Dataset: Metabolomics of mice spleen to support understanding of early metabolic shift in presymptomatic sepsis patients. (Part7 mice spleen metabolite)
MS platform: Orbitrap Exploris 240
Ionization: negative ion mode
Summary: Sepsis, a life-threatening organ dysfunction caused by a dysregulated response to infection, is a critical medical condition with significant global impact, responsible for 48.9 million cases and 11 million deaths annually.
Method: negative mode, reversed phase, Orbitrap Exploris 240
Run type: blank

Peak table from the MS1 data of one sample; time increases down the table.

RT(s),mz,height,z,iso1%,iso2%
763,219.951,1.0e5,-,-,-
763,384.874,3.9e4,-,-,-
763,398.887,3.1e4,-,-,-
763,256.921,2.9e4,-,-,-
763,657.717,2.7e4,-,-,-
763,544.818,3.8e4,-,-,-
763,228.897,3.5e4,-,-,-
763,264.889,3.3e4,-,-,-
763,624.707,3.2e4,-,-,-
763,156.895,2.8e4,-,-,-
763,455.786,2.6e4,-,-,-
764,591.762,3.7e4,-,-,-
764,101.981,3.6e4,-,-,-
764,598.780,3.6e4,-,-,-
764,538.801,3.4e4,-,-,-
764,860.678,3.3e4,-,-,-
765,489.825,4.5e4,-,-,-
765,261.881,2.9e4,-,-,-
765,181.908,2.9e4,-,-,-
765,176.949,2.9e4,-,-,-
765,168.836,2.7e4,-,-,-
765,517.779,3.8e4,-,-,-
765,203.074,3.1e4,-,-,-
765,195.855,2.8e4,-,-,-
765,367.877,2.7e4,-,-,-
765,319.890,2.6e4,-,-,-
766,256.868,3.4e4,-,-,-
766,790.695,3.2e4,-,-,-
766,402.851,2.5e4,-,-,-
767,224.909,4.2e4,-,-,-
767,748.724,3.1e4,-,-,-
767,193.839,3.0e4,-,-,-
767,553.876,2.9e4,-,-,-
767,314.848,2.6e4,-,-,-
767,488.808,2.4e4,-,-,-
768,669.750,3.5e4,-,-,-
768,102.957,2.9e4,-,-,-
769,305.860,5.2e4,-,-,-
769,335.881,3.4e4,-,-,-
769,135.895,3.3e4,-,-,-
